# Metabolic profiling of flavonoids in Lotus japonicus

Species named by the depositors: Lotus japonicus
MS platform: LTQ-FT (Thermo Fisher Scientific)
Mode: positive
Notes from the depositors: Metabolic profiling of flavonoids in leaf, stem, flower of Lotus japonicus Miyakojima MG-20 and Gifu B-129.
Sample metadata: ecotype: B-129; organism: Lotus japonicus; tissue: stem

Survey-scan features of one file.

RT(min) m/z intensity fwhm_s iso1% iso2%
40.45 306.399 9.0e3 14 41 -
40.45 935.166 8.9e3 14 - -
40.45 306.397 8.7e3 14 43 -
40.46 818.981 2.6e4 14 - -
40.46 920.163 2.3e4 15 44 14
40.46 674.130 1.9e4 15 - -
40.46 460.097 1.7e4 16 28 -
40.46 812.990 1.7e4 17 36 -
40.46 672.133 1.6e4 15 - -
40.46 611.160 1.0e4 7 - -
40.46 480.983 1.0e4 15 - -
40.46 820.978 8.8e3 13 - -
40.49 1364.783 1.4e4 8 86 -
40.49 1369.265 1.4e4 10 - -
40.49 478.986 1.2e4 11 - -
40.49 235.546 1.1e4 11 28 -
40.49 916.152 8.8e3 12 87 -
40.51 964.120 1.6e4 14 34 -
40.51 953.132 1.5e4 14 39 -
40.51 1399.224 1.4e4 14 - -
40.52 476.067 1.2e4 17 - -
40.52 735.215 8.9e3 9 - -
40.52 681.296 8.2e3 11 - -
40.54 663.285 2.6e4 11 - -
40.54 235.180 2.5e4 4 - -
40.54 1140.733 1.9e4 11 76 -
40.54 951.095 1.2e4 14 - -
40.54 919.140 9.6e3 13 53 -
40.56 459.596 3.7e4 15 - -
40.56 963.117 2.9e4 14 - -
40.56 471.082 2.6e4 19 - -
40.56 487.064 1.7e4 18 - -
40.56 914.234 1.5e4 14 - -
40.56 1398.219 1.2e4 14 - -
40.56 1370.269 1.1e4 12 - -
40.56 676.128 1.1e4 8 - -
40.56 958.121 9.4e3 14 - -
40.56 460.092 9.3e3 7 - -
40.56 1364.283 8.7e3 8 - -
40.57 648.008 1.1e4 11 - -
40.57 759.114 1.0e4 15 - -
40.59 468.081 3.2e4 16 46 -
40.59 1057.380 1.4e4 18 70 -
40.61 235.545 1.1e4 19 - -
40.62 1174.504 2.3e4 22 55 25
40.62 1188.520 1.6e4 27 - -
40.62 768.328 1.1e4 7 49 -
40.62 756.364 9.1e3 9 - -
40.67 589.192 9.4e3 8 - -
40.69 540.947 1.0e4 21 - -
40.70 235.180 2.3e4 12 18 -
40.72 308.000 2.4e4 14 - -
40.72 309.998 2.3e4 36 13 35
40.72 249.206 1.8e4 18 12 -
40.72 949.200 1.3e4 10 53 -
40.74 484.239 3.5e4 10 23 -
40.74 489.194 2.7e4 10 17 -
40.74 540.612 1.4e4 17 - -
40.74 379.038 9.1e3 27 - -
40.77 479.110 1.6e4 11 21 17
40.77 844.265 8.3e3 10 51 -
40.79 1189.521 9.9e3 21 - -
40.79 1389.519 8.6e3 11 68 -
40.80 501.100 2.9e4 11 26 -
40.82 235.180 2.4e4 5 15 -
40.82 813.221 1.3e4 9 42 -
40.82 635.288 9.3e3 9 - -
40.82 808.265 9.2e3 8 - -
40.84 249.206 1.7e4 4 - -
40.85 308.000 2.0e4 18 - -
40.87 658.231 1.4e4 9 39 -
40.89 783.311 3.6e4 7 37 -
40.89 682.234 1.6e4 8 - -
40.89 943.525 8.8e3 6 55 -
40.90 271.188 3.2e4 22 16 -
40.90 687.189 1.3e4 7 33 -
40.92 1289.612 8.6e3 11 69 -
40.92 471.081 8.6e3 7 - -
40.94 787.208 3.1e4 8 35 -
40.94 892.397 1.4e4 8 36 -
40.94 468.583 8.1e3 9 - -
40.97 1383.253 1.8e4 14 - -
40.97 249.206 1.6e4 13 - -
40.97 815.060 9.5e3 12 - -
40.99 235.180 2.9e4 12 - -
40.99 225.055 2.3e4 9 - -
40.99 963.117 2.0e4 13 - -
40.99 674.130 1.8e4 13 28 42
40.99 962.120 1.6e4 14 - -
40.99 797.327 1.5e4 9 32 -
40.99 672.133 1.3e4 15 - -
40.99 459.596 1.2e4 13 47 -
40.99 1400.230 9.2e3 10 - -
41.00 693.135 1.9e4 14 - -
41.00 459.599 8.8e3 10 66 -
41.00 920.163 8.2e3 13 - -
41.02 921.165 1.2e4 14 49 -
41.03 472.093 2.2e4 15 - -
41.03 468.081 1.9e4 15 - -
41.03 813.063 1.3e4 14 - -
